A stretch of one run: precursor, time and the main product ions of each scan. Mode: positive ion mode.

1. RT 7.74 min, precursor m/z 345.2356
104.9810|2457
105.0340|3086
113.1316|2514
122.1010|2400
154.9940|1943
163.0756|571
169.1888|2114
175.0166|2514
231.0383|1771
250.1447|2856
278.1919|1658
282.1731|1828
290.3323|2057
292.9496|914
303.2310|1886
318.8576|2971
338.0348|1886
342.2010|1658
343.1790|1999
343.2338|2285
345.2389|9999

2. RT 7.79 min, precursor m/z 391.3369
112.1453|5087
123.0333|2280
133.0908|3947
177.1111|3508
190.8641|1842
195.1245|9120
197.1934|1140
261.1105|3156
295.2267|2368
297.2101|2807
307.1920|3508
321.2438|3332
325.2122|3420
325.2553|5615
326.1928|2368
331.1616|2807
343.2148|3772
376.2220|3156
391.3377|9999

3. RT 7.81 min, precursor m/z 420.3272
78.0635|981
101.0561|846
117.0240|481
129.0866|538
171.1359|9999
172.1480|654
194.0255|615
263.1245|961
297.1826|712
325.1978|481
328.6562|923
339.2890|884
340.1647|481
340.2858|558
350.3049|615
359.2044|731
391.3344|769
393.3253|904
405.3007|692
406.3111|750
418.2693|615
418.7824|884

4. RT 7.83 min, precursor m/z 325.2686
95.0844|1231
95.9422|1321
103.0547|1351
106.0750|931
111.0434|1021
143.1066|1141
158.8010|1051
210.9935|1231
223.1325|1201
261.2712|1321
262.2405|1442
269.1834|901
279.2355|901
279.2654|841
283.8811|1171
287.9128|1501
303.1827|1051
303.2936|931
307.2984|1141
311.2483|1411
323.1908|961
325.2696|9999

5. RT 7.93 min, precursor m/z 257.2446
95.0400|2115
103.1214|8271
107.1322|6152
109.1506|6347
111.1292|8461
117.1409|7885
131.1587|9999
149.1976|8271
167.2088|6728

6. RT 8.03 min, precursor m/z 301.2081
97.1018|1783
103.0749|1528
113.1336|1274
123.1193|2102
128.0643|1306
137.9655|1306
179.1779|1114
185.1251|1369
203.1405|1338
210.1906|1433
219.1428|1560
222.2267|1369
240.2346|1528
257.1759|1083
257.2469|2007
257.7763|1369
258.2547|9999
276.2668|1146
277.2668|1178
282.2671|1178
299.1175|1146
299.1485|1274

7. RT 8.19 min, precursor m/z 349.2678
106.0256|522
130.8586|158
200.8066|437
205.8841|182
223.9863|510
224.9764|510
241.1606|364
267.9501|328
278.1917|461
294.9492|352
299.2478|473
303.2378|607
305.1610|449
306.1005|267
307.1112|425
332.1034|485
346.0111|279
346.2037|231
347.2637|316
349.2724|9999

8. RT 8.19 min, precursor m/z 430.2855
107.0837|775
143.0874|593
177.1108|714
207.1455|593
243.1397|714
255.0954|790
265.1749|547
275.2549|547
321.2447|638
335.1645|547
346.1852|593
347.3193|577
365.1481|654
385.2039|669
401.3587|547
411.3772|623
412.3426|577
413.3375|593
419.2951|714
427.2877|547
428.3644|593
430.2888|9999

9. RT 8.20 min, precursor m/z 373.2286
121.1001|608
133.0971|608
135.1208|489
149.1282|648
161.1167|608
203.1771|529
267.2631|516
273.2607|595
286.2768|608
296.7739|542
301.2101|635
309.2076|503
309.2671|503
311.2900|516
326.2318|503
341.2847|542
344.2880|476
344.6500|476
346.9596|688
371.2423|489
371.3585|1058
373.2305|9999

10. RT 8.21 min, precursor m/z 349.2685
162.0855|596
182.0555|472
222.1815|385
236.1239|646
237.1221|323
237.1895|646
240.8976|335
272.0443|360
275.3305|310
295.7013|547
310.9174|534
321.1750|373
345.2262|447
347.2633|385
347.3331|472
349.2718|9999

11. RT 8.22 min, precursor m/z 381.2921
135.1739|939
138.0562|1919
140.9903|1428
144.0889|2245
159.1168|1510
204.9738|612
229.1148|2326
240.1784|1306
251.2220|1428
259.2444|816
314.6629|1551
315.2195|4040
316.2183|1470
318.2806|1714
328.9078|2081
330.3895|1428
336.3201|1183
343.1031|1061
347.2892|1183
379.2854|1919
381.2964|9999

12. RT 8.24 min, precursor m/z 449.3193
129.0972|511
144.0431|402
173.9194|480
262.2583|604
314.8385|449
315.2233|650
316.2279|464
327.1837|418
335.2177|696
337.2359|325
368.2096|433
381.2997|1564
386.2029|356
405.1220|433
407.1556|480
409.2749|511
413.3357|495
440.3823|294
443.9482|402
444.8167|341
447.3477|727
449.3217|9999

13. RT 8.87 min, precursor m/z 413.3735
107.0857|3227
143.1801|3542
147.1078|3149
149.1281|2597
157.1021|2912
173.1387|2912
174.9347|3701
193.1997|3701
199.1542|4331
200.1497|3386
247.2378|2441
300.9059|2597
343.2507|2362
353.3317|3386
357.6510|2362
375.9739|2441
395.3591|4802
396.3838|4016
410.3481|2362
411.3163|5273
411.3420|3464
413.3689|9999

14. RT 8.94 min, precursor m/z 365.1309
104.9683|293
158.9617|833
163.0470|756
163.9632|417
167.1773|741
179.1103|494
218.9148|231
226.9514|1404
226.9841|710
234.8986|725
242.1498|555
243.1047|633
300.1254|494
300.8706|370
344.7744|324
360.8038|355
361.2274|370
362.9734|463
363.2255|663
363.2844|447
365.1335|9999

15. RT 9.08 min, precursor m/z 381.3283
145.9858|6415
188.9412|7461
190.8999|5222
244.0069|7461
323.2144|1791
337.3805|4774
378.3645|2985
379.1432|2238
379.3060|9999

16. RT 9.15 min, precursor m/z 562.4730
90.9782|1963
158.9641|2663
226.9497|3506
230.9174|1589
233.0668|1682
262.2629|2242
263.2307|1401
294.9254|2149
362.9254|1915
401.8137|1682
419.3239|1776
428.2891|1822
449.9593|1869
493.5897|2103
506.0489|1728
539.6456|1636
559.3480|2009
559.4133|2055
560.3923|7895
560.7045|2617
560.8926|6030
562.4764|9999

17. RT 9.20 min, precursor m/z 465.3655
106.9496|1250
151.8649|549
176.8561|1830
207.8847|701
228.9518|610
258.9525|396
283.8967|884
329.0843|579
336.9076|1036
395.3394|823
400.1385|1189
421.4814|1189
458.3988|1158
462.3918|640
463.3323|1036
463.3660|793
465.3714|9999

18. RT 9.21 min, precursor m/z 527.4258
125.0232|2397
158.9660|1849
184.8915|1918
256.9610|1918
287.1422|3012
298.1738|2876
320.8536|4726
374.2040|3012
465.8221|2192
486.2398|3220
493.3980|1986
506.4145|2397
511.2589|1986
520.3265|2534
524.3751|3425
524.4435|2602
525.2825|3012
525.3235|2192
525.3692|2054
525.4081|1918
525.4404|2807
527.4308|9999

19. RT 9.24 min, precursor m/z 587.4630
90.9764|2451
107.9673|2844
207.1315|5000
216.9151|2942
226.9528|4018
250.1859|4902
307.2584|3725
308.2639|3530
363.3205|3725
400.3393|4411
430.9340|5000
437.1290|2942
449.2803|2646
459.3473|3530
463.3145|2844
520.8239|2549
564.4016|2549
584.5757|3137
585.3981|2942
585.4336|4216
585.4759|3530
587.4677|9999

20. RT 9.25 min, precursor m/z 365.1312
90.9767|1073
146.1254|1609
158.9651|4070
162.0536|1199
197.0264|1389
206.8573|947
214.0380|2051
226.9510|9999
227.9545|978
252.0856|1515
252.8794|947
266.0229|1357
294.9374|1483
295.0977|978
332.6893|1515
333.3031|1515
336.6545|1389
341.6579|1735
360.6935|1263
363.2149|1263
363.2283|1104
363.2420|1136

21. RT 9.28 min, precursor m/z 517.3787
115.1109|2871
125.8705|3334
179.0841|3149
200.8570|4629
226.9552|6850
233.1089|9999
235.1370|3705
261.9594|3519
305.2022|3519
372.2395|2963
380.1300|3705
383.3967|5279
427.6705|3056
429.2525|2871
433.4400|3149
444.7298|2871
450.8960|4076
451.1750|4814
452.1775|3149
477.4021|3519
493.6638|3981
515.3449|4908

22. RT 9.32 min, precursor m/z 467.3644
157.1163|4631
264.9742|3612
265.1395|3703
284.3155|4445
302.9055|3148
333.1957|3519
353.3784|3612
368.1913|2685
411.4329|2222
412.2408|2593
429.4487|7406
430.2361|2779
430.4549|3055
447.4276|2037
447.4603|3983
449.4593|4815
459.0728|2222
460.0073|3425
461.0753|2130
464.4759|3241
465.3122|3055
465.4565|9999

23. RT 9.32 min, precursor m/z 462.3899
158.9932|6735
171.1727|6735
226.9900|8911
235.1777|6954
261.1292|3261
329.8034|9780
332.2009|5215
383.3823|9348
395.4291|5653
422.8936|4781
445.4340|9348
457.0024|6735
459.3416|8692
459.4013|5434
459.9774|5000
460.8701|9999

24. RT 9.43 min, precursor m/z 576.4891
151.1423|1411
157.1251|1141
164.9548|9999
165.1958|1501
169.8642|1711
178.1692|1351
210.7829|1651
210.9668|1351
310.9687|1201
324.2499|1021
339.2592|1141
398.1946|1832
512.3712|1111
545.9634|1351
550.8206|1442
554.1332|1921
570.3316|1261
573.5068|2973
574.1934|1141
574.5057|1141
574.5646|2162
574.6324|1051

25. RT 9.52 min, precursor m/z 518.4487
119.9309|1387
155.0135|1092
158.9586|1638
185.9378|1765
226.9477|1555
235.1340|1387
249.1818|1681
277.1400|2353
285.9363|1387
287.1627|1344
297.0684|1050
332.3060|1681
362.9248|1932
415.2247|1471
428.2428|1218
461.7121|1806
486.3545|1555
509.7843|1092
515.3713|9535
516.3683|9999
516.6199|840
518.4522|6762

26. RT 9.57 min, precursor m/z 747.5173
320.8618|902
610.9339|902
618.3851|902
648.8392|1013
662.4106|921
709.3827|2099
713.9521|921
716.4892|1124
718.0050|1565
722.7969|1197
733.3015|1178
735.0435|1124
737.0468|1086
744.1866|1252
744.4465|1824
744.5269|3112
744.6849|1215
745.0392|1289
745.1711|1676
745.5156|1492
745.5682|1197
747.5261|9999

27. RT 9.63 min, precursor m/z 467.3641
149.9196|965
216.9207|992
220.8488|1180
226.9331|1099
226.9541|1072
246.8562|1180
405.8559|643
425.8605|804
435.3017|1099
451.3516|590
455.4923|724
465.0357|563
465.1516|911
465.2847|1072
465.3648|885
467.3617|9999

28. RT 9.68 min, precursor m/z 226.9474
127.9784|400
143.9898|3066
158.9988|9999
163.0237|2400
169.1289|3601
187.0162|2534

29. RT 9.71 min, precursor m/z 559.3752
141.1633|1199
158.9767|1499
244.7473|1608
303.1932|926
304.1922|845
326.8797|926
363.6847|817
411.3535|1035
417.1019|872
427.1904|926
427.3673|1090
488.7688|1090
492.4058|954
522.3420|817
533.3303|981
554.9980|1008
556.4103|1117
556.9222|1254
557.0584|1499
557.3911|845
557.4437|926
559.3798|9999

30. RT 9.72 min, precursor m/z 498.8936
89.9617|980
90.9745|1412
100.9121|1726
144.9987|1137
147.8962|1451
158.0170|1529
158.9617|4079
184.8814|1529
226.9508|9999
227.9630|1412
228.9528|1216
251.0997|980
294.9336|1647
362.9199|3137
365.1400|1765
431.6862|980
435.2707|1098
445.7097|1020
475.3835|1333
496.3578|1177
496.4110|1255
496.4687|1765

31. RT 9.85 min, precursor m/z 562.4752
158.9659|745
163.0801|931
172.1054|1305
226.9514|2981
227.9530|1242
228.9216|683
256.2626|776
294.9350|1149
345.7473|1490
357.9026|745
362.8561|1460
362.9261|4502
425.9018|1087
430.9073|839
481.0527|931
498.9219|776
526.1220|528
559.3738|1335
559.7038|1056
560.3962|280
560.4952|994
562.4758|9999

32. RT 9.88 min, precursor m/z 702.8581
158.9649|2929
226.9518|9999
294.9320|1583
362.9261|5068
430.9106|3825
498.9004|1688
566.8925|5434
567.8868|1767
634.8770|1504
636.4489|1742
655.7247|1794
655.9592|1451
660.0743|1477
664.2947|1477
672.4672|1399
673.4678|2507
682.1221|1451
690.4327|1610
699.3995|1477
699.5538|1477
700.4695|1477
700.6370|1636

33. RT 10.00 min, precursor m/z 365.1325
137.0341|2500
234.0584|2707
240.8456|6248
250.0849|9999

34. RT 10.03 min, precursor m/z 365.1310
109.8841|842
123.8863|153
148.0432|1199
169.8827|1148
180.1855|1097
195.8280|1071
197.2120|765
226.9564|893
228.8614|1174
243.0986|638
244.0989|1071
251.0859|995
279.7167|1097
288.8174|434
292.8532|765
321.1209|587
327.2741|510
341.3167|918
361.2859|714
362.2762|816
365.1338|9999

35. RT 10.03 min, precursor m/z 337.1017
91.0519|2661
139.8885|2273
146.1772|3442
213.8587|2922
231.0526|3117
259.7120|3571
313.0262|2208
333.2822|1883
333.8784|909
337.1035|9999

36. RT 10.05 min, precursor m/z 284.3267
167.1135|3945
181.9134|3579
220.9936|3303
223.2035|3762
227.1939|2385
237.2296|3027
243.2358|3579
244.8620|4677
244.8869|4221
245.0645|1743
245.8753|2934
257.2392|3579
258.2425|2568
259.9565|4677
261.0745|2568
267.1426|2202
284.3308|9999

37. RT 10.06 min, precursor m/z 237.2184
116.9441|2937
118.9175|1825
163.0729|3332
189.8777|2937
194.0057|2539
229.0577|3413
231.0865|2619
235.1316|9999

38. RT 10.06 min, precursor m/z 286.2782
130.9268|2583
184.8756|2636
201.9193|1428
214.9142|2142
243.2296|1867
248.0492|2087
257.2384|2142
259.1004|2527
266.9865|1483
268.2563|1044
284.3320|9999

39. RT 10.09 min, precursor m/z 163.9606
104.0103|3418
105.0318|2649
116.9742|2307
124.9656|1367
125.9840|9999
143.9528|2136
145.0007|4101
162.0071|2734

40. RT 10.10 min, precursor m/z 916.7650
94.9076|1224
180.1058|9999
217.7919|7348
483.3352|3264
489.8683|6327
642.0067|4489
753.6950|5307
812.7798|6733
858.1614|9589
864.1541|6528
872.6941|7143
881.0102|4897
892.7285|9794
894.7457|9184
905.3146|7753
914.8557|7753

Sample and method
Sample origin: Homo sapiens
MS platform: maXis
Study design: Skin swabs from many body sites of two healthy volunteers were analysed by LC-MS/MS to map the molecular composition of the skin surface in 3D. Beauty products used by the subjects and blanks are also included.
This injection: material: skin swab; clinical group: healthy; extract: ethanol-water (1:1); method: electrospray ionization (positive), C18 reverse phase, maXis Impact
Dataset: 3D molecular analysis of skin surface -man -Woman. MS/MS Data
